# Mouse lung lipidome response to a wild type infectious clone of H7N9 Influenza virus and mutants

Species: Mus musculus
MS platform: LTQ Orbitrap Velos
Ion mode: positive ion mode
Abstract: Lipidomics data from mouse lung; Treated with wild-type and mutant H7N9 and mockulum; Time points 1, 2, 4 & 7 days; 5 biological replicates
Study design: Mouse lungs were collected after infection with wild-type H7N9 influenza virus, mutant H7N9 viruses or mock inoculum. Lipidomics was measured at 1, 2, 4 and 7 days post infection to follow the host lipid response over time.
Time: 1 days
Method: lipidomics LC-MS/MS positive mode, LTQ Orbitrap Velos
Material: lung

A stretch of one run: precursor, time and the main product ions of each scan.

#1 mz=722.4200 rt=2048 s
m/z 496.391 intensiteit 55; m/z 537.542 intensiteit 16; m/z 621.766 intensiteit 14; m/z 622.457 intensiteit 30; m/z 623.392 intensiteit 100; m/z 624.512 intensiteit 20; m/z 659.692 intensiteit 16; m/z 677.574 intensiteit 16; m/z 704.439 intensiteit 50; m/z 705.605 intensiteit 24

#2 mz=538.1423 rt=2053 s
m/z 281.048 intensiteit 7; m/z 282.063 intensiteit 4; m/z 283.040 intensiteit 10; m/z 475.496 intensiteit 2; m/z 477.858 intensiteit 2; m/z 492.691 intensiteit 5; m/z 493.440 intensiteit 11; m/z 505.094 intensiteit 30; m/z 519.835 intensiteit 5; m/z 521.131 intensiteit 100

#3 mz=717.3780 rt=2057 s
m/z 184.144 intensiteit 22; m/z 576.632 intensiteit 14; m/z 619.700 intensiteit 100; m/z 630.560 intensiteit 17; m/z 641.434 intensiteit 20; m/z 657.588 intensiteit 24; m/z 659.388 intensiteit 43; m/z 681.655 intensiteit 20; m/z 699.537 intensiteit 70; m/z 700.632 intensiteit 35

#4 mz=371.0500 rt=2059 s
m/z 116.968 intensiteit 15; m/z 118.984 intensiteit 2; m/z 159.015 intensiteit 3; m/z 192.898 intensiteit 2; m/z 195.036 intensiteit 100; m/z 268.950 intensiteit 8; m/z 310.997 intensiteit 11; m/z 329.008 intensiteit 12; m/z 353.044 intensiteit 4; m/z 371.055 intensiteit 6

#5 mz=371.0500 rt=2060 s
m/z 128.974 intensiteit 18; m/z 146.969 intensiteit 16; m/z 195.003 intensiteit 23; m/z 241.065 intensiteit 16; m/z 259.143 intensiteit 57; m/z 295.055 intensiteit 9; m/z 314.174 intensiteit 17; m/z 328.971 intensiteit 100; m/z 353.152 intensiteit 23; m/z 355.035 intensiteit 74

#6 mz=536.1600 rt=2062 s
m/z 149.045 intensiteit 44; m/z 221.084 intensiteit 12; m/z 223.063 intensiteit 11; m/z 281.051 intensiteit 77; m/z 299.062 intensiteit 100; m/z 341.018 intensiteit 11; m/z 344.976 intensiteit 14; m/z 359.028 intensiteit 17; m/z 415.036 intensiteit 60; m/z 503.107 intensiteit 12

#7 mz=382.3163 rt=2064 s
m/z 103.069 intensiteit 100; m/z 175.097 intensiteit 50; m/z 220.269 intensiteit 3; m/z 305.940 intensiteit 3; m/z 319.320 intensiteit 5; m/z 323.057 intensiteit 3; m/z 337.158 intensiteit 29; m/z 346.385 intensiteit 5; m/z 364.264 intensiteit 21; m/z 365.237 intensiteit 12

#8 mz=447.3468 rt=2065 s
m/z 85.091 intensiteit 19; m/z 99.077 intensiteit 12; m/z 141.042 intensiteit 64; m/z 289.097 intensiteit 100; m/z 307.153 intensiteit 40; m/z 387.168 intensiteit 5; m/z 391.141 intensiteit 23; m/z 429.287 intensiteit 17; m/z 430.205 intensiteit 9; m/z 431.117 intensiteit 76

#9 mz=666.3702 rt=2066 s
m/z 215.143 intensiteit 3; m/z 223.052 intensiteit 4; m/z 271.206 intensiteit 7; m/z 279.115 intensiteit 9; m/z 335.177 intensiteit 11; m/z 433.154 intensiteit 6; m/z 453.123 intensiteit 9; m/z 509.185 intensiteit 41; m/z 565.248 intensiteit 13; m/z 621.311 intensiteit 100

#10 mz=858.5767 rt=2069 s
m/z 91.054 intensiteit 3; m/z 110.022 intensiteit 5; m/z 120.966 intensiteit 17; m/z 184.073 intensiteit 40; m/z 207.998 intensiteit 100; m/z 305.979 intensiteit 3; m/z 487.215 intensiteit 9; m/z 651.532 intensiteit 20; m/z 673.517 intensiteit 33; m/z 771.487 intensiteit 54

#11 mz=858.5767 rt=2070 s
m/z 208.060 intensiteit 12; m/z 651.680 intensiteit 18; m/z 673.567 intensiteit 100; m/z 674.213 intensiteit 4; m/z 691.656 intensiteit 4; m/z 760.745 intensiteit 6; m/z 771.578 intensiteit 81; m/z 799.407 intensiteit 3; m/z 822.636 intensiteit 7; m/z 840.639 intensiteit 19

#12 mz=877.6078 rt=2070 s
m/z 163.112 intensiteit 11; m/z 207.174 intensiteit 5; m/z 219.174 intensiteit 100; m/z 280.129 intensiteit 3; m/z 336.191 intensiteit 46; m/z 346.176 intensiteit 6; m/z 364.186 intensiteit 10; m/z 470.231 intensiteit 2; m/z 498.294 intensiteit 5; m/z 554.358 intensiteit 2

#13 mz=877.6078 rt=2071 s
m/z 219.102 intensiteit 31; m/z 364.143 intensiteit 28; m/z 396.176 intensiteit 47; m/z 470.222 intensiteit 69; m/z 558.284 intensiteit 37; m/z 576.255 intensiteit 100; m/z 614.371 intensiteit 12; m/z 632.293 intensiteit 41; m/z 688.371 intensiteit 29; m/z 772.562 intensiteit 14

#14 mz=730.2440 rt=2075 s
m/z 222.992 intensiteit 16; m/z 281.049 intensiteit 13; m/z 297.016 intensiteit 16; m/z 355.070 intensiteit 35; m/z 371.058 intensiteit 57; m/z 429.080 intensiteit 87; m/z 445.102 intensiteit 100; m/z 519.117 intensiteit 9; m/z 651.169 intensiteit 7; m/z 667.028 intensiteit 42

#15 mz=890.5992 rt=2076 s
m/z 553.453 intensiteit 19; m/z 606.362 intensiteit 22; m/z 705.657 intensiteit 100; m/z 715.535 intensiteit 19; m/z 770.558 intensiteit 16; m/z 771.616 intensiteit 43; m/z 803.607 intensiteit 48; m/z 831.718 intensiteit 20; m/z 872.545 intensiteit 55; m/z 873.598 intensiteit 13

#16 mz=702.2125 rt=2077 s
m/z 297.036 intensiteit 21; m/z 355.110 intensiteit 29; m/z 371.005 intensiteit 56; m/z 429.143 intensiteit 52; m/z 445.113 intensiteit 100; m/z 666.454 intensiteit 24; m/z 667.127 intensiteit 93; m/z 684.029 intensiteit 20; m/z 684.714 intensiteit 25; m/z 685.704 intensiteit 24

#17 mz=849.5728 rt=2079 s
m/z 163.111 intensiteit 15; m/z 184.073 intensiteit 2; m/z 203.143 intensiteit 3; m/z 207.174 intensiteit 5; m/z 219.174 intensiteit 100; m/z 336.191 intensiteit 35; m/z 346.176 intensiteit 7; m/z 364.186 intensiteit 12; m/z 442.235 intensiteit 2; m/z 498.295 intensiteit 4

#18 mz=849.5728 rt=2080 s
m/z 219.095 intensiteit 23; m/z 396.161 intensiteit 39; m/z 470.239 intensiteit 32; m/z 558.222 intensiteit 100; m/z 576.357 intensiteit 77; m/z 614.256 intensiteit 60; m/z 632.250 intensiteit 48; m/z 688.430 intensiteit 23; m/z 776.422 intensiteit 77; m/z 832.397 intensiteit 60

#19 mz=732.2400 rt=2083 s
m/z 184.042 intensiteit 62; m/z 357.141 intensiteit 35; m/z 373.175 intensiteit 36; m/z 429.091 intensiteit 48; m/z 430.128 intensiteit 48; m/z 431.134 intensiteit 100; m/z 445.212 intensiteit 39; m/z 446.139 intensiteit 39; m/z 447.153 intensiteit 96; m/z 669.167 intensiteit 73

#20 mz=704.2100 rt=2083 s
m/z 183.976 intensiteit 26; m/z 223.131 intensiteit 18; m/z 357.166 intensiteit 22; m/z 371.129 intensiteit 16; m/z 373.047 intensiteit 38; m/z 431.224 intensiteit 33; m/z 446.107 intensiteit 27; m/z 447.184 intensiteit 57; m/z 669.232 intensiteit 100; m/z 686.411 intensiteit 55

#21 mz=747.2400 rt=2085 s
m/z 183.987 intensiteit 100; m/z 185.000 intensiteit 16; m/z 371.152 intensiteit 9; m/z 463.324 intensiteit 14; m/z 649.600 intensiteit 24; m/z 687.663 intensiteit 12; m/z 689.434 intensiteit 12; m/z 728.766 intensiteit 10; m/z 729.576 intensiteit 28; m/z 730.601 intensiteit 11

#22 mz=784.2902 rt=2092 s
m/z 183.993 intensiteit 60; m/z 421.296 intensiteit 10; m/z 577.577 intensiteit 9; m/z 599.533 intensiteit 100; m/z 643.565 intensiteit 29; m/z 697.617 intensiteit 7; m/z 724.560 intensiteit 17; m/z 725.548 intensiteit 18; m/z 766.543 intensiteit 31; m/z 767.626 intensiteit 11

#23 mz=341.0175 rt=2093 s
m/z 281.126 intensiteit 8; m/z 285.250 intensiteit 5; m/z 295.193 intensiteit 4; m/z 296.226 intensiteit 6; m/z 305.339 intensiteit 39; m/z 322.395 intensiteit 7; m/z 323.293 intensiteit 100; m/z 324.390 intensiteit 18; m/z 325.048 intensiteit 15; m/z 326.021 intensiteit 12

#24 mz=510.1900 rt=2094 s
m/z 237.040 intensiteit 13; m/z 238.018 intensiteit 6; m/z 239.006 intensiteit 13; m/z 460.342 intensiteit 5; m/z 461.115 intensiteit 100; m/z 462.039 intensiteit 2

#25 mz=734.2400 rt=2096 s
m/z 183.966 intensiteit 100; m/z 373.175 intensiteit 15; m/z 431.214 intensiteit 24; m/z 432.017 intensiteit 12; m/z 433.119 intensiteit 17; m/z 447.107 intensiteit 24; m/z 448.110 intensiteit 15; m/z 449.157 intensiteit 21; m/z 670.688 intensiteit 14; m/z 671.326 intensiteit 22

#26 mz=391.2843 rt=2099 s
m/z 113.071 intensiteit 34; m/z 148.985 intensiteit 97; m/z 166.984 intensiteit 22; m/z 261.051 intensiteit 26; m/z 279.139 intensiteit 100; m/z 373.199 intensiteit 6

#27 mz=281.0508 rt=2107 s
m/z 105.053 intensiteit 8; m/z 151.055 intensiteit 9; m/z 193.059 intensiteit 7; m/z 221.181 intensiteit 18; m/z 235.168 intensiteit 11; m/z 239.031 intensiteit 8; m/z 245.119 intensiteit 25; m/z 253.083 intensiteit 14; m/z 263.157 intensiteit 100; m/z 264.129 intensiteit 8

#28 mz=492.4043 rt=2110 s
m/z 141.081 intensiteit 3; m/z 270.161 intensiteit 22; m/z 271.120 intensiteit 4; m/z 446.274 intensiteit 3; m/z 447.343 intensiteit 100; m/z 448.115 intensiteit 3; m/z 474.377 intensiteit 8; m/z 475.479 intensiteit 2

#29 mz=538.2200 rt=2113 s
m/z 149.045 intensiteit 94; m/z 281.051 intensiteit 66; m/z 282.052 intensiteit 30; m/z 283.048 intensiteit 91; m/z 299.062 intensiteit 86; m/z 300.062 intensiteit 40; m/z 301.059 intensiteit 100; m/z 346.974 intensiteit 39; m/z 417.035 intensiteit 69; m/z 419.851 intensiteit 29

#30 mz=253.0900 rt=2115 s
m/z 123.104 intensiteit 7; m/z 169.104 intensiteit 16; m/z 193.182 intensiteit 14; m/z 195.013 intensiteit 49; m/z 197.140 intensiteit 8; m/z 207.242 intensiteit 10; m/z 211.024 intensiteit 98; m/z 217.199 intensiteit 23; m/z 235.279 intensiteit 100; m/z 236.296 intensiteit 6

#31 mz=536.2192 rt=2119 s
m/z 149.045 intensiteit 59; m/z 167.055 intensiteit 13; m/z 221.084 intensiteit 11; m/z 223.064 intensiteit 10; m/z 281.051 intensiteit 73; m/z 299.062 intensiteit 100; m/z 341.018 intensiteit 10; m/z 344.976 intensiteit 23; m/z 359.029 intensiteit 17; m/z 415.037 intensiteit 49

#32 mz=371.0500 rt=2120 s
m/z 116.968 intensiteit 14; m/z 159.015 intensiteit 3; m/z 195.036 intensiteit 100; m/z 268.950 intensiteit 8; m/z 285.010 intensiteit 4; m/z 310.997 intensiteit 10; m/z 329.008 intensiteit 12; m/z 353.044 intensiteit 4; m/z 355.070 intensiteit 5; m/z 371.055 intensiteit 6

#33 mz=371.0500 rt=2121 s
m/z 128.964 intensiteit 6; m/z 147.051 intensiteit 4; m/z 194.956 intensiteit 10; m/z 241.082 intensiteit 7; m/z 259.111 intensiteit 21; m/z 295.006 intensiteit 5; m/z 311.077 intensiteit 5; m/z 328.964 intensiteit 44; m/z 353.074 intensiteit 14; m/z 355.033 intensiteit 100

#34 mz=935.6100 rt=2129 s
m/z 750.375 intensiteit 27; m/z 816.513 intensiteit 65; m/z 823.947 intensiteit 27; m/z 848.456 intensiteit 40; m/z 873.425 intensiteit 100; m/z 875.701 intensiteit 27; m/z 891.617 intensiteit 24; m/z 899.472 intensiteit 63; m/z 917.526 intensiteit 70; m/z 918.422 intensiteit 32

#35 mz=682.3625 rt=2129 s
m/z 97.058 intensiteit 3; m/z 141.090 intensiteit 3; m/z 281.809 intensiteit 3; m/z 369.734 intensiteit 3; m/z 439.181 intensiteit 3; m/z 497.390 intensiteit 4; m/z 525.177 intensiteit 15; m/z 581.242 intensiteit 100; m/z 595.804 intensiteit 3; m/z 637.304 intensiteit 32

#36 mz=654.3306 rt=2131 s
m/z 469.528 intensiteit 13; m/z 549.488 intensiteit 8; m/z 573.591 intensiteit 7; m/z 591.535 intensiteit 10; m/z 594.626 intensiteit 6; m/z 596.045 intensiteit 5; m/z 598.375 intensiteit 9; m/z 609.523 intensiteit 6; m/z 636.323 intensiteit 20; m/z 637.370 intensiteit 100

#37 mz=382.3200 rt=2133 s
m/z 103.041 intensiteit 100; m/z 175.058 intensiteit 52; m/z 294.325 intensiteit 3; m/z 322.229 intensiteit 6; m/z 337.150 intensiteit 34; m/z 339.159 intensiteit 2; m/z 346.833 intensiteit 6; m/z 364.322 intensiteit 29; m/z 365.219 intensiteit 10

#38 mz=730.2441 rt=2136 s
m/z 222.953 intensiteit 17; m/z 281.022 intensiteit 11; m/z 297.034 intensiteit 18; m/z 355.041 intensiteit 34; m/z 371.060 intensiteit 57; m/z 429.073 intensiteit 81; m/z 445.089 intensiteit 100; m/z 589.562 intensiteit 10; m/z 651.063 intensiteit 8; m/z 667.183 intensiteit 41

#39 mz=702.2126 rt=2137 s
m/z 297.026 intensiteit 21; m/z 355.131 intensiteit 20; m/z 364.237 intensiteit 40; m/z 371.200 intensiteit 30; m/z 429.128 intensiteit 41; m/z 445.024 intensiteit 98; m/z 667.142 intensiteit 80; m/z 683.940 intensiteit 58; m/z 684.630 intensiteit 100; m/z 685.599 intensiteit 73

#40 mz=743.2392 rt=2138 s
m/z 311.125 intensiteit 29; m/z 431.217 intensiteit 41; m/z 433.155 intensiteit 35; m/z 525.442 intensiteit 32; m/z 602.635 intensiteit 30; m/z 645.583 intensiteit 64; m/z 683.488 intensiteit 70; m/z 685.773 intensiteit 37; m/z 724.666 intensiteit 63; m/z 725.684 intensiteit 100

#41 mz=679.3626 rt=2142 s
m/z 407.204 intensiteit 19; m/z 494.375 intensiteit 37; m/z 605.379 intensiteit 16; m/z 616.466 intensiteit 23; m/z 619.444 intensiteit 36; m/z 621.576 intensiteit 21; m/z 643.609 intensiteit 17; m/z 660.697 intensiteit 36; m/z 661.518 intensiteit 100; m/z 662.436 intensiteit 78

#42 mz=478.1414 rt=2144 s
m/z 127.062 intensiteit 6; m/z 141.046 intensiteit 5; m/z 415.236 intensiteit 12; m/z 418.355 intensiteit 7; m/z 429.135 intensiteit 17; m/z 432.356 intensiteit 8; m/z 433.314 intensiteit 100; m/z 459.431 intensiteit 13; m/z 460.359 intensiteit 33; m/z 461.189 intensiteit 60

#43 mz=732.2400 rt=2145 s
m/z 183.986 intensiteit 100; m/z 371.091 intensiteit 5; m/z 373.155 intensiteit 6; m/z 429.170 intensiteit 4; m/z 430.158 intensiteit 4; m/z 431.122 intensiteit 10; m/z 445.097 intensiteit 7; m/z 447.083 intensiteit 10; m/z 669.319 intensiteit 10; m/z 714.693 intensiteit 5

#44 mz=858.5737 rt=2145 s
m/z 110.021 intensiteit 3; m/z 120.966 intensiteit 18; m/z 184.073 intensiteit 31; m/z 207.998 intensiteit 100; m/z 480.477 intensiteit 3; m/z 487.220 intensiteit 7; m/z 496.142 intensiteit 2; m/z 651.534 intensiteit 16; m/z 673.515 intensiteit 42; m/z 771.487 intensiteit 60

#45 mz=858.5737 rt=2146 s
m/z 184.092 intensiteit 3; m/z 207.935 intensiteit 7; m/z 651.661 intensiteit 9; m/z 672.763 intensiteit 6; m/z 673.560 intensiteit 100; m/z 674.458 intensiteit 4; m/z 691.569 intensiteit 5; m/z 760.582 intensiteit 8; m/z 771.590 intensiteit 64; m/z 840.604 intensiteit 11

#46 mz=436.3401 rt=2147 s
m/z 98.984 intensiteit 6; m/z 100.112 intensiteit 10; m/z 149.023 intensiteit 4; m/z 212.107 intensiteit 25; m/z 324.232 intensiteit 100

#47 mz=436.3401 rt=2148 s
m/z 324.239 intensiteit 21; m/z 325.172 intensiteit 4; m/z 391.280 intensiteit 100; m/z 392.198 intensiteit 2; m/z 418.367 intensiteit 4

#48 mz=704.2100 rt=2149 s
m/z 184.049 intensiteit 100; m/z 185.025 intensiteit 12; m/z 373.159 intensiteit 7; m/z 446.406 intensiteit 7; m/z 519.603 intensiteit 26; m/z 606.593 intensiteit 17; m/z 644.574 intensiteit 10; m/z 685.854 intensiteit 14; m/z 686.602 intensiteit 32; m/z 687.572 intensiteit 9

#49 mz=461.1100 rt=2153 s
m/z 289.115 intensiteit 19; m/z 307.283 intensiteit 15; m/z 401.039 intensiteit 14; m/z 403.033 intensiteit 12; m/z 415.789 intensiteit 21; m/z 416.824 intensiteit 12; m/z 429.140 intensiteit 28; m/z 442.529 intensiteit 16; m/z 443.399 intensiteit 100; m/z 444.176 intensiteit 12

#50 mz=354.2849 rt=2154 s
m/z 103.077 intensiteit 100; m/z 175.052 intensiteit 71; m/z 267.018 intensiteit 10; m/z 309.218 intensiteit 4; m/z 336.355 intensiteit 10; m/z 337.268 intensiteit 35

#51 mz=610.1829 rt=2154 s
m/z 149.045 intensiteit 17; m/z 221.084 intensiteit 30; m/z 239.095 intensiteit 12; m/z 281.051 intensiteit 15; m/z 285.010 intensiteit 28; m/z 299.062 intensiteit 20; m/z 355.070 intensiteit 100; m/z 400.984 intensiteit 10; m/z 415.037 intensiteit 10; m/z 418.995 intensiteit 7

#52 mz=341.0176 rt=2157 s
m/z 137.143 intensiteit 12; m/z 253.062 intensiteit 13; m/z 267.312 intensiteit 18; m/z 281.211 intensiteit 37; m/z 283.001 intensiteit 13; m/z 285.283 intensiteit 15; m/z 296.222 intensiteit 12; m/z 323.118 intensiteit 100; m/z 325.096 intensiteit 19; m/z 326.035 intensiteit 18

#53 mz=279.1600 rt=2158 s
m/z 148.949 intensiteit 25; m/z 167.006 intensiteit 8; m/z 195.115 intensiteit 4; m/z 204.987 intensiteit 100; m/z 219.105 intensiteit 4; m/z 220.988 intensiteit 4; m/z 233.137 intensiteit 4; m/z 237.075 intensiteit 5; m/z 243.225 intensiteit 4; m/z 261.202 intensiteit 31

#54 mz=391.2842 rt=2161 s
m/z 71.105 intensiteit 15; m/z 113.094 intensiteit 36; m/z 148.957 intensiteit 98; m/z 166.975 intensiteit 22; m/z 260.936 intensiteit 26; m/z 279.090 intensiteit 100; m/z 328.168 intensiteit 2; m/z 373.362 intensiteit 8

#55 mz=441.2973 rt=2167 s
m/z 129.040 intensiteit 26; m/z 269.211 intensiteit 66; m/z 283.270 intensiteit 59; m/z 301.340 intensiteit 28; m/z 315.239 intensiteit 28; m/z 381.299 intensiteit 34; m/z 385.359 intensiteit 100; m/z 396.369 intensiteit 62; m/z 423.328 intensiteit 63; m/z 424.406 intensiteit 36

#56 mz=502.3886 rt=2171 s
m/z 281.006 intensiteit 6; m/z 313.182 intensiteit 25; m/z 369.223 intensiteit 16; m/z 370.230 intensiteit 40; m/z 426.278 intensiteit 100; m/z 439.265 intensiteit 8; m/z 455.269 intensiteit 7; m/z 457.229 intensiteit 6; m/z 484.412 intensiteit 11; m/z 485.291 intensiteit 16

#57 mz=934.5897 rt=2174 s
m/z 606.001 intensiteit 10; m/z 639.635 intensiteit 11; m/z 747.658 intensiteit 17; m/z 815.535 intensiteit 23; m/z 847.671 intensiteit 29; m/z 872.644 intensiteit 100; m/z 876.514 intensiteit 8; m/z 898.679 intensiteit 32; m/z 916.596 intensiteit 23; m/z 917.542 intensiteit 10

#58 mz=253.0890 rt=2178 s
m/z 123.072 intensiteit 9; m/z 168.943 intensiteit 8; m/z 193.074 intensiteit 23; m/z 195.028 intensiteit 81; m/z 197.117 intensiteit 10; m/z 207.141 intensiteit 8; m/z 210.949 intensiteit 86; m/z 217.111 intensiteit 20; m/z 235.113 intensiteit 100; m/z 236.116 intensiteit 9

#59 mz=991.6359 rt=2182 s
m/z 829.678 intensiteit 22; m/z 870.717 intensiteit 100; m/z 904.263 intensiteit 35; m/z 905.244 intensiteit 36; m/z 906.777 intensiteit 24; m/z 930.981 intensiteit 22; m/z 931.849 intensiteit 28; m/z 955.814 intensiteit 45; m/z 965.769 intensiteit 30; m/z 973.808 intensiteit 76

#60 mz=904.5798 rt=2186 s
m/z 598.566 intensiteit 25; m/z 599.536 intensiteit 90; m/z 645.570 intensiteit 33; m/z 719.745 intensiteit 29; m/z 816.538 intensiteit 100; m/z 817.639 intensiteit 85; m/z 818.734 intensiteit 39; m/z 845.961 intensiteit 22; m/z 873.573 intensiteit 26; m/z 886.678 intensiteit 97

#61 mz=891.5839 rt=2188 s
m/z 507.351 intensiteit 30; m/z 628.385 intensiteit 27; m/z 706.697 intensiteit 100; m/z 803.685 intensiteit 29; m/z 804.722 intensiteit 37; m/z 828.628 intensiteit 53; m/z 846.758 intensiteit 32; m/z 855.644 intensiteit 30; m/z 873.577 intensiteit 84; m/z 874.799 intensiteit 27

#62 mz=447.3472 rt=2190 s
m/z 141.063 intensiteit 69; m/z 149.062 intensiteit 6; m/z 289.090 intensiteit 100; m/z 307.172 intensiteit 31; m/z 343.057 intensiteit 8; m/z 387.298 intensiteit 4; m/z 402.383 intensiteit 3; m/z 429.364 intensiteit 16; m/z 430.389 intensiteit 6; m/z 431.124 intensiteit 52

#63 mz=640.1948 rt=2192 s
m/z 281.056 intensiteit 90; m/z 297.170 intensiteit 55; m/z 299.087 intensiteit 45; m/z 355.075 intensiteit 36; m/z 371.171 intensiteit 100; m/z 535.078 intensiteit 39; m/z 583.261 intensiteit 67; m/z 595.318 intensiteit 89; m/z 621.520 intensiteit 37; m/z 622.474 intensiteit 38

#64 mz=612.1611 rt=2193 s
m/z 149.045 intensiteit 25; m/z 221.084 intensiteit 37; m/z 239.095 intensiteit 18; m/z 281.051 intensiteit 19; m/z 285.010 intensiteit 30; m/z 287.007 intensiteit 21; m/z 299.062 intensiteit 22; m/z 355.070 intensiteit 69; m/z 356.071 intensiteit 42; m/z 357.068 intensiteit 100

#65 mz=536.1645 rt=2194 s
m/z 149.045 intensiteit 59; m/z 167.055 intensiteit 13; m/z 221.084 intensiteit 12; m/z 223.063 intensiteit 12; m/z 281.051 intensiteit 79; m/z 299.062 intensiteit 100; m/z 341.018 intensiteit 11; m/z 344.976 intensiteit 22; m/z 359.028 intensiteit 15; m/z 415.036 intensiteit 47

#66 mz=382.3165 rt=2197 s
m/z 103.030 intensiteit 100; m/z 175.050 intensiteit 46; m/z 337.155 intensiteit 21; m/z 346.242 intensiteit 5; m/z 364.246 intensiteit 19; m/z 365.284 intensiteit 9

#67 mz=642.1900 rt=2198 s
m/z 281.139 intensiteit 21; m/z 299.151 intensiteit 15; m/z 373.175 intensiteit 16; m/z 388.314 intensiteit 25; m/z 537.166 intensiteit 21; m/z 579.426 intensiteit 17; m/z 582.245 intensiteit 17; m/z 597.309 intensiteit 48; m/z 624.398 intensiteit 100; m/z 625.474 intensiteit 32

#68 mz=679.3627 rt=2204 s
m/z 575.223 intensiteit 55; m/z 591.466 intensiteit 18; m/z 593.273 intensiteit 28; m/z 616.227 intensiteit 18; m/z 617.053 intensiteit 18; m/z 621.553 intensiteit 31; m/z 643.293 intensiteit 19; m/z 660.655 intensiteit 69; m/z 661.601 intensiteit 100; m/z 662.542 intensiteit 52

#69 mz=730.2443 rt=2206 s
m/z 184.079 intensiteit 46; m/z 297.067 intensiteit 15; m/z 355.126 intensiteit 51; m/z 371.149 intensiteit 47; m/z 429.195 intensiteit 49; m/z 445.062 intensiteit 83; m/z 519.216 intensiteit 18; m/z 589.554 intensiteit 100; m/z 667.220 intensiteit 45; m/z 712.447 intensiteit 40

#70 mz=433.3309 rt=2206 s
m/z 98.984 intensiteit 100; m/z 147.117 intensiteit 3; m/z 149.023 intensiteit 15; m/z 208.953 intensiteit 12; m/z 210.950 intensiteit 17; m/z 238.999 intensiteit 2; m/z 244.998 intensiteit 9; m/z 320.920 intensiteit 2; m/z 321.030 intensiteit 3; m/z 377.091 intensiteit 5

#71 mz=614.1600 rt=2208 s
m/z 282.953 intensiteit 21; m/z 299.131 intensiteit 24; m/z 357.100 intensiteit 34; m/z 358.127 intensiteit 18; m/z 359.128 intensiteit 27; m/z 373.062 intensiteit 16; m/z 551.435 intensiteit 21; m/z 595.895 intensiteit 23; m/z 596.919 intensiteit 100; m/z 597.573 intensiteit 26

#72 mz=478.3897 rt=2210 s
m/z 100.112 intensiteit 100; m/z 113.059 intensiteit 51; m/z 121.102 intensiteit 47; m/z 123.081 intensiteit 58; m/z 164.891 intensiteit 44; m/z 176.982 intensiteit 48; m/z 181.106 intensiteit 42; m/z 184.074 intensiteit 55; m/z 207.765 intensiteit 53; m/z 347.017 intensiteit 42

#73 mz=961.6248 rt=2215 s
m/z 260.194 intensiteit 34; m/z 362.198 intensiteit 32; m/z 498.491 intensiteit 30; m/z 758.603 intensiteit 32; m/z 803.651 intensiteit 51; m/z 821.693 intensiteit 36; m/z 840.620 intensiteit 35; m/z 902.273 intensiteit 56; m/z 943.838 intensiteit 100; m/z 944.733 intensiteit 40

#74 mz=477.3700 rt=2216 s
m/z 105.127 intensiteit 70; m/z 109.101 intensiteit 100; m/z 110.841 intensiteit 78; m/z 121.101 intensiteit 97; m/z 303.943 intensiteit 71; m/z 442.069 intensiteit 65; m/z 473.167 intensiteit 78

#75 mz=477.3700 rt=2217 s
m/z 137.005 intensiteit 4; m/z 151.187 intensiteit 5; m/z 414.189 intensiteit 6; m/z 417.342 intensiteit 6; m/z 421.169 intensiteit 5; m/z 431.118 intensiteit 20; m/z 432.298 intensiteit 100; m/z 433.304 intensiteit 7; m/z 459.380 intensiteit 50; m/z 460.338 intensiteit 15

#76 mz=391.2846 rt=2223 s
m/z 113.100 intensiteit 37; m/z 149.004 intensiteit 100; m/z 166.990 intensiteit 19; m/z 261.141 intensiteit 18; m/z 279.140 intensiteit 92; m/z 373.386 intensiteit 4

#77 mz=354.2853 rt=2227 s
m/z 103.076 intensiteit 100; m/z 175.062 intensiteit 71; m/z 266.931 intensiteit 13; m/z 309.193 intensiteit 4; m/z 336.356 intensiteit 11; m/z 337.234 intensiteit 32

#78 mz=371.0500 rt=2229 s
m/z 116.968 intensiteit 14; m/z 159.015 intensiteit 3; m/z 195.036 intensiteit 100; m/z 268.950 intensiteit 8; m/z 285.010 intensiteit 9; m/z 310.997 intensiteit 10; m/z 329.008 intensiteit 11; m/z 353.044 intensiteit 4; m/z 355.070 intensiteit 11; m/z 371.055 intensiteit 6

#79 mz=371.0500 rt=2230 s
m/z 128.984 intensiteit 2; m/z 146.993 intensiteit 3; m/z 195.001 intensiteit 5; m/z 241.187 intensiteit 3; m/z 259.131 intensiteit 10; m/z 311.009 intensiteit 2; m/z 328.975 intensiteit 20; m/z 353.173 intensiteit 5; m/z 355.106 intensiteit 100

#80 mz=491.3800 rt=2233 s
m/z 377.371 intensiteit 7; m/z 402.913 intensiteit 17; m/z 417.224 intensiteit 13; m/z 431.175 intensiteit 7; m/z 432.482 intensiteit 11; m/z 445.653 intensiteit 12; m/z 446.457 intensiteit 32; m/z 473.457 intensiteit 100; m/z 474.375 intensiteit 23; m/z 482.781 intensiteit 16

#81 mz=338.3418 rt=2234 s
m/z 198.225 intensiteit 5; m/z 210.134 intensiteit 5; m/z 268.179 intensiteit 6; m/z 278.270 intensiteit 6; m/z 280.236 intensiteit 6; m/z 293.194 intensiteit 13; m/z 296.314 intensiteit 10; m/z 303.329 intensiteit 39; m/z 320.208 intensiteit 26; m/z 321.297 intensiteit 100

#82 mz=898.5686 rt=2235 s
m/z 614.183 intensiteit 40; m/z 681.512 intensiteit 21; m/z 713.765 intensiteit 100; m/z 811.613 intensiteit 67; m/z 813.539 intensiteit 33; m/z 840.723 intensiteit 30; m/z 843.558 intensiteit 19; m/z 866.309 intensiteit 21; m/z 880.714 intensiteit 55; m/z 881.619 intensiteit 43

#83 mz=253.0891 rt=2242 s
m/z 121.114 intensiteit 9; m/z 123.133 intensiteit 10; m/z 179.171 intensiteit 8; m/z 193.154 intensiteit 9; m/z 195.001 intensiteit 56; m/z 197.114 intensiteit 9; m/z 211.034 intensiteit 100; m/z 217.206 intensiteit 26; m/z 235.148 intensiteit 87; m/z 236.064 intensiteit 10

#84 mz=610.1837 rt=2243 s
m/z 149.045 intensiteit 17; m/z 221.084 intensiteit 29; m/z 239.095 intensiteit 11; m/z 281.051 intensiteit 14; m/z 285.010 intensiteit 28; m/z 299.062 intensiteit 18; m/z 355.070 intensiteit 100; m/z 400.985 intensiteit 11; m/z 415.036 intensiteit 10; m/z 418.996 intensiteit 6

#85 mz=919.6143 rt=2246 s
m/z 369.188 intensiteit 29; m/z 734.728 intensiteit 37; m/z 770.676 intensiteit 56; m/z 783.867 intensiteit 27; m/z 832.650 intensiteit 100; m/z 837.987 intensiteit 40; m/z 861.159 intensiteit 34; m/z 887.570 intensiteit 26; m/z 901.731 intensiteit 43; m/z 902.618 intensiteit 37

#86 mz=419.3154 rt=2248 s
m/z 85.088 intensiteit 11; m/z 113.087 intensiteit 4; m/z 127.033 intensiteit 39; m/z 141.134 intensiteit 5; m/z 149.033 intensiteit 21; m/z 261.089 intensiteit 14; m/z 275.042 intensiteit 100; m/z 289.116 intensiteit 11; m/z 293.220 intensiteit 18; m/z 401.304 intensiteit 6

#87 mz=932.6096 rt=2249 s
m/z 497.703 intensiteit 39; m/z 627.673 intensiteit 96; m/z 834.535 intensiteit 42; m/z 844.356 intensiteit 30; m/z 845.698 intensiteit 34; m/z 870.546 intensiteit 40; m/z 887.708 intensiteit 34; m/z 896.526 intensiteit 48; m/z 914.500 intensiteit 100; m/z 915.685 intensiteit 31

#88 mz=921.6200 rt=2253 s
m/z 578.705 intensiteit 22; m/z 612.515 intensiteit 26; m/z 619.583 intensiteit 28; m/z 620.713 intensiteit 28; m/z 637.169 intensiteit 26; m/z 710.446 intensiteit 23; m/z 836.637 intensiteit 23; m/z 861.466 intensiteit 26; m/z 893.869 intensiteit 22; m/z 903.578 intensiteit 100

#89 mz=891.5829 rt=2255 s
m/z 647.616 intensiteit 100; m/z 706.651 intensiteit 38; m/z 786.560 intensiteit 8; m/z 790.767 intensiteit 13; m/z 804.737 intensiteit 19; m/z 846.844 intensiteit 9; m/z 855.472 intensiteit 11; m/z 857.243 intensiteit 9; m/z 873.475 intensiteit 38; m/z 874.506 intensiteit 15

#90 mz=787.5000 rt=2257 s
m/z 184.029 intensiteit 98; m/z 184.965 intensiteit 13; m/z 219.231 intensiteit 12; m/z 503.413 intensiteit 13; m/z 524.371 intensiteit 50; m/z 602.620 intensiteit 100; m/z 727.629 intensiteit 13; m/z 742.355 intensiteit 25; m/z 769.636 intensiteit 63; m/z 770.596 intensiteit 12

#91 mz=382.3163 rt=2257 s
m/z 103.075 intensiteit 100; m/z 103.881 intensiteit 3; m/z 119.071 intensiteit 3; m/z 222.150 intensiteit 3; m/z 247.256 intensiteit 3; m/z 299.862 intensiteit 3; m/z 305.146 intensiteit 3; m/z 329.353 intensiteit 3; m/z 359.901 intensiteit 3; m/z 382.317 intensiteit 15

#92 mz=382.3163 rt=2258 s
m/z 103.068 intensiteit 100; m/z 175.066 intensiteit 53; m/z 225.110 intensiteit 3; m/z 322.293 intensiteit 7; m/z 325.192 intensiteit 5; m/z 337.296 intensiteit 24; m/z 338.719 intensiteit 3; m/z 346.163 intensiteit 5; m/z 364.228 intensiteit 20; m/z 365.259 intensiteit 6

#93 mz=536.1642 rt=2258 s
m/z 149.045 intensiteit 57; m/z 167.055 intensiteit 12; m/z 221.084 intensiteit 13; m/z 223.063 intensiteit 10; m/z 281.051 intensiteit 80; m/z 299.062 intensiteit 100; m/z 341.018 intensiteit 9; m/z 344.976 intensiteit 22; m/z 359.029 intensiteit 16; m/z 415.037 intensiteit 49

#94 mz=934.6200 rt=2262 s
m/z 764.417 intensiteit 18; m/z 788.502 intensiteit 30; m/z 815.531 intensiteit 30; m/z 830.549 intensiteit 23; m/z 847.633 intensiteit 77; m/z 872.520 intensiteit 100; m/z 874.611 intensiteit 27; m/z 876.840 intensiteit 24; m/z 898.667 intensiteit 68; m/z 916.692 intensiteit 74

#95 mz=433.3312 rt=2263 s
m/z 99.099 intensiteit 22; m/z 127.067 intensiteit 97; m/z 141.072 intensiteit 100; m/z 148.962 intensiteit 9; m/z 275.105 intensiteit 96; m/z 289.177 intensiteit 76; m/z 293.139 intensiteit 73; m/z 307.192 intensiteit 53; m/z 320.948 intensiteit 11; m/z 322.940 intensiteit 10

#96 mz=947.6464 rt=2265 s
m/z 287.241 intensiteit 35; m/z 504.506 intensiteit 32; m/z 683.558 intensiteit 36; m/z 860.521 intensiteit 100; m/z 865.533 intensiteit 28; m/z 871.014 intensiteit 36; m/z 885.740 intensiteit 34; m/z 887.647 intensiteit 47; m/z 889.927 intensiteit 36; m/z 929.420 intensiteit 78

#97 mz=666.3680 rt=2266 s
m/z 215.143 intensiteit 3; m/z 223.052 intensiteit 4; m/z 271.205 intensiteit 7; m/z 279.114 intensiteit 9; m/z 335.177 intensiteit 10; m/z 433.153 intensiteit 6; m/z 453.122 intensiteit 9; m/z 509.184 intensiteit 40; m/z 565.248 intensiteit 11; m/z 621.310 intensiteit 100

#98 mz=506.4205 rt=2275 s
m/z 155.161 intensiteit 18; m/z 403.259 intensiteit 7; m/z 425.270 intensiteit 8; m/z 443.210 intensiteit 14; m/z 446.490 intensiteit 6; m/z 447.390 intensiteit 8; m/z 461.294 intensiteit 100; m/z 471.356 intensiteit 6; m/z 488.438 intensiteit 37; m/z 489.312 intensiteit 19

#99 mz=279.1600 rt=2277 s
m/z 148.992 intensiteit 21; m/z 167.044 intensiteit 11; m/z 205.010 intensiteit 100; m/z 205.831 intensiteit 4; m/z 219.237 intensiteit 4; m/z 221.236 intensiteit 6; m/z 223.275 intensiteit 5; m/z 237.151 intensiteit 4; m/z 243.214 intensiteit 4; m/z 261.194 intensiteit 31

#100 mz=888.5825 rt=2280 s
m/z 455.334 intensiteit 38; m/z 456.316 intensiteit 62; m/z 703.582 intensiteit 100; m/z 800.614 intensiteit 49; m/z 801.659 intensiteit 57; m/z 829.011 intensiteit 24; m/z 843.719 intensiteit 29; m/z 852.798 intensiteit 14; m/z 857.639 intensiteit 13; m/z 870.553 intensiteit 54
